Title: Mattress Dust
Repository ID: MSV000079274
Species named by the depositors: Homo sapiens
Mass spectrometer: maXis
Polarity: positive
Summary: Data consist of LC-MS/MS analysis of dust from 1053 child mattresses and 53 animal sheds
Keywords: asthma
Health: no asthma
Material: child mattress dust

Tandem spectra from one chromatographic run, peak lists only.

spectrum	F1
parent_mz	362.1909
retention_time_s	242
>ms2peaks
362.192 ... 100; 301.089 ... 46; 227.060 ... 36

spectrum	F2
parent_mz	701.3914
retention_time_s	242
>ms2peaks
701.391 ... 100

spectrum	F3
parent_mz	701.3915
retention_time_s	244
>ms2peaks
701.394 ... 100; 699.339 ... 5

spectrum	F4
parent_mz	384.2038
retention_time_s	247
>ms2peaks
384.204 ... 100; 133.082 ... 21

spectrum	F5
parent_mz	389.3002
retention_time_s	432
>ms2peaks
254.247 ... 100; 255.252 ... 18; 387.273 ... 13

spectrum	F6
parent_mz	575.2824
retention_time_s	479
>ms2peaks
575.283 ... 100; 455.334 ... 16; 133.085 ... 8; 456.339 ... 5

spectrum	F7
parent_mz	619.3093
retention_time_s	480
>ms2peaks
619.309 ... 100; 499.363 ... 7; 539.352 ... 2; 500.363 ... 2; 540.346 ... 1

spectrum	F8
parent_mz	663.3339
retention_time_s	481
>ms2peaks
663.334 ... 100; 543.382 ... 3; 544.386 ... 1; 563.404 ... 1; 561.397 ... 1

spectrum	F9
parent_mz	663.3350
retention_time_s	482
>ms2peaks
663.336 ... 100; 543.388 ... 3; 544.395 ... 2; 563.400 ... 1; 562.408 ... 1; 561.394 ... 1

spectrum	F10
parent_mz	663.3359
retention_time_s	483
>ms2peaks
663.335 ... 100; 543.386 ... 6; 133.085 ... 2; 563.407 ... 2; 544.390 ... 2; 562.400 ... 1; 661.400 ... 1

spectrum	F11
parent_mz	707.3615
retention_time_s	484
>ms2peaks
707.361 ... 100; 605.421 ... 4; 587.411 ... 4; 607.428 ... 4; 606.419 ... 2

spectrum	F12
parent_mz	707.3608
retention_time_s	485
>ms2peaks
707.361 ... 100; 587.414 ... 6; 605.430 ... 5; 607.426 ... 4; 606.429 ... 4; 133.087 ... 2; 177.114 ... 2; 608.430 ... 1

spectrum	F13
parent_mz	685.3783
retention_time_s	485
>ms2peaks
605.422 ... 100; 606.423 ... 44; 607.424 ... 12; 683.397 ... 3

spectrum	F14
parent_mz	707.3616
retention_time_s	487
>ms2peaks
707.361 ... 100; 587.409 ... 5; 606.425 ... 5; 607.425 ... 5; 605.415 ... 3; 608.425 ... 2

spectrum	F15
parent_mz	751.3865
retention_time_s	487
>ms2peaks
751.386 ... 100; 650.457 ... 7; 651.447 ... 6; 649.450 ... 5; 652.464 ... 4

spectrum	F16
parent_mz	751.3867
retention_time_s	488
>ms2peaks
751.389 ... 100; 650.445 ... 8; 651.454 ... 4

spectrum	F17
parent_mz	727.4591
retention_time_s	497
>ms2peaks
727.459 ... 100

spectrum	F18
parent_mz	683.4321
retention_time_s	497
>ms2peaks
683.434 ... 100

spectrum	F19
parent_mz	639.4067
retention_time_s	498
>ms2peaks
639.408 ... 100; 553.287 ... 3

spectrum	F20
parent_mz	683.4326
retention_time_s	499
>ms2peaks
683.433 ... 100; 597.313 ... 2

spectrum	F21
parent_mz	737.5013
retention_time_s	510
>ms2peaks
737.501 ... 100; 383.178 ... 2

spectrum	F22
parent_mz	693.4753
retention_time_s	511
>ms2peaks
693.475 ... 100

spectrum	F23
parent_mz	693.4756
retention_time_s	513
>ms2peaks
693.476 ... 100

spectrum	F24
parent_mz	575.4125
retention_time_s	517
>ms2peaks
575.412 ... 100; 517.370 ... 5

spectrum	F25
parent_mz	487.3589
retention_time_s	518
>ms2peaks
487.359 ... 100; 340.358 ... 5; 310.310 ... 4

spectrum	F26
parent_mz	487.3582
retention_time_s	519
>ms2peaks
487.357 ... 100; 430.329 ... 4

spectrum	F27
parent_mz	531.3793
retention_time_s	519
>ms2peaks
531.381 ... 100; 473.346 ... 5; 529.370 ... 4

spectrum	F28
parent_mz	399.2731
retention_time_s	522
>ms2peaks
399.271 ... 100; 341.264 ... 4

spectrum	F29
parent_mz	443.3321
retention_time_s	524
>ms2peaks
443.332 ... 100; 309.278 ... 15; 174.092 ... 7; 324.331 ... 6; 310.276 ... 6; 202.086 ... 4

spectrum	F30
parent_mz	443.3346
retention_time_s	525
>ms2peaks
443.336 ... 100; 309.278 ... 22; 310.310 ... 8; 311.314 ... 8; 174.090 ... 7; 324.315 ... 4

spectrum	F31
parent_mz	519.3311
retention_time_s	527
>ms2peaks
519.331 ... 100; 517.368 ... 29; 359.212 ... 8; 177.113 ... 8; 144.077 ... 7; 333.193 ... 7; 181.001 ... 7; 289.162 ... 7
162.991 ... 7; 377.217 ... 6; 160.977 ... 4

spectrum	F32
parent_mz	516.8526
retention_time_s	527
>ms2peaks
133.085 ... 100; 177.113 ... 81; 221.133 ... 40; 375.212 ... 39; 377.216 ... 35; 144.077 ... 35; 359.203 ... 35; 166.090 ... 32

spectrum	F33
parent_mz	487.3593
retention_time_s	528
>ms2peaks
487.359 ... 100; 377.208 ... 3

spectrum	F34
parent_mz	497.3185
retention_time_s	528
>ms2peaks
497.318 ... 100; 177.112 ... 10; 377.213 ... 9; 133.085 ... 9; 333.194 ... 8; 494.816 ... 7; 166.091 ... 6

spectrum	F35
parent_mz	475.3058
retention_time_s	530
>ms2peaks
475.306 ... 100; 473.344 ... 22; 282.279 ... 11; 144.078 ... 9; 289.161 ... 8; 177.115 ... 7; 133.085 ... 6; 311.297 ... 6
333.196 ... 6; 472.803 ... 6; 377.208 ... 5

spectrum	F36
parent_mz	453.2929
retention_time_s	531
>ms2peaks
453.293 ... 100; 370.304 ... 18; 371.306 ... 15; 369.296 ... 15; 177.112 ... 10

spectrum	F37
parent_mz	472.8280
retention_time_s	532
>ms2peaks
471.235 ... 100; 142.938 ... 16; 391.275 ... 7; 144.078 ... 7; 333.189 ... 5; 392.283 ... 5; 177.113 ... 4; 133.085 ... 4

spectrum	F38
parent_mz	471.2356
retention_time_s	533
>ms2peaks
471.236 ... 100; 142.938 ... 23; 391.283 ... 5

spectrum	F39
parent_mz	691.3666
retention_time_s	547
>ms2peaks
691.366 ... 100; 571.417 ... 6; 133.088 ... 2

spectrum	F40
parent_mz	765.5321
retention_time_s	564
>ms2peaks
765.532 ... 100

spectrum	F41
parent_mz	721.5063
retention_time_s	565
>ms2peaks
721.508 ... 100; 177.108 ... 3

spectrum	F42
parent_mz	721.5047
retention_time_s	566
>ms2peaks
721.505 ... 100; 720.438 ... 3

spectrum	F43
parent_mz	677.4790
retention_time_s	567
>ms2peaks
677.479 ... 100

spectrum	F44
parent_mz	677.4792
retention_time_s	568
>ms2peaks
677.480 ... 100; 133.089 ... 1

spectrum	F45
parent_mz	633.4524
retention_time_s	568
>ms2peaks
633.453 ... 100; 133.089 ... 2

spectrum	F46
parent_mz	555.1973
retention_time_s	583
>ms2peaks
149.023 ... 100; 449.158 ... 18; 150.026 ... 14; 301.140 ... 11; 245.075 ... 6; 450.159 ... 5; 205.085 ... 3; 555.196 ... 3

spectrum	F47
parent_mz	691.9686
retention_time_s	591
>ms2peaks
166.089 ... 100; 133.086 ... 99; 377.215 ... 98; 221.135 ... 71; 177.110 ... 71; 333.190 ... 54; 144.077 ... 48; 188.103 ... 43
485.349 ... 38; 124.079 ... 38; 210.115 ... 36; 419.229 ... 36; 529.385 ... 36

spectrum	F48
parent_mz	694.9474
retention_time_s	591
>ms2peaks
694.945 ... 100; 691.499 ... 18; 166.089 ... 16; 692.499 ... 14; 144.075 ... 14; 133.091 ... 9; 377.219 ... 7; 177.114 ... 7
333.185 ... 7

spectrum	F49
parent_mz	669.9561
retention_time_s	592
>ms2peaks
133.087 ... 100; 177.113 ... 57; 144.080 ... 48; 166.090 ... 43; 210.117 ... 38; 377.212 ... 38; 287.146 ... 27; 221.138 ... 25
485.338 ... 25; 421.237 ... 22

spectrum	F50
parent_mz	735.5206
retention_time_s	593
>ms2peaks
735.521 ... 100; 694.458 ... 4

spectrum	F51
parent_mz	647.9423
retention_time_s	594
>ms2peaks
133.087 ... 100; 177.113 ... 81; 144.076 ... 75; 289.161 ... 55; 377.212 ... 44; 188.102 ... 40; 155.099 ... 38; 376.207 ... 35
221.135 ... 33; 124.080 ... 32; 333.185 ... 32; 421.240 ... 31; 178.119 ... 28; 210.113 ... 26

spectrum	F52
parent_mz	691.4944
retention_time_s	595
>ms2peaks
691.496 ... 100

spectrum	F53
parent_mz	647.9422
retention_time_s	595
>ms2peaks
177.111 ... 100; 377.215 ... 87; 144.078 ... 79; 333.186 ... 77; 457.310 ... 57; 421.247 ... 54

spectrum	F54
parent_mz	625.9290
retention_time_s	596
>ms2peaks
133.085 ... 100; 177.112 ... 95; 144.077 ... 63; 166.090 ... 53; 421.244 ... 51; 283.259 ... 50; 221.139 ... 43; 377.212 ... 42
333.185 ... 40; 102.067 ... 40; 210.121 ... 36; 613.353 ... 33; 485.349 ... 32; 175.094 ... 31

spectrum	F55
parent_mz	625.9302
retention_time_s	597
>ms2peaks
283.263 ... 100; 133.087 ... 50; 284.266 ... 31; 177.114 ... 29; 144.076 ... 23; 377.213 ... 22; 221.138 ... 20; 166.086 ... 15

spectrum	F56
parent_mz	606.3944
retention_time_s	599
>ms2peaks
603.443 ... 100; 604.446 ... 76; 606.394 ... 16; 166.089 ... 2

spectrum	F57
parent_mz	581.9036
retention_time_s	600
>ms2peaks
283.263 ... 100; 144.076 ... 56; 133.087 ... 41; 177.113 ... 28; 333.185 ... 21; 284.265 ... 19; 421.240 ... 18; 166.088 ... 18
289.157 ... 15; 377.214 ... 15; 255.227 ... 12

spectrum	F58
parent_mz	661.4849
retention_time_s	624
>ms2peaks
661.486 ... 100

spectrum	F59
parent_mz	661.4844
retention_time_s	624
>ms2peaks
661.484 ... 100; 659.470 ... 3

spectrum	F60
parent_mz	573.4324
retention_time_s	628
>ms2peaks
573.432 ... 100

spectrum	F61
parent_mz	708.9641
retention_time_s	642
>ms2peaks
708.960 ... 100; 166.088 ... 8; 177.109 ... 7; 144.077 ... 6; 333.192 ... 5

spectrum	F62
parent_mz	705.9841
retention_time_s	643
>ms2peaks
144.075 ... 100; 133.088 ... 66; 177.109 ... 61; 166.088 ... 60; 333.188 ... 40; 210.118 ... 37; 188.104 ... 35; 377.212 ... 28
314.238 ... 27

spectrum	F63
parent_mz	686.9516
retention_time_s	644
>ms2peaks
686.952 ... 100; 133.088 ... 13; 177.114 ... 8; 210.115 ... 7; 144.076 ... 7; 377.214 ... 6; 232.128 ... 6
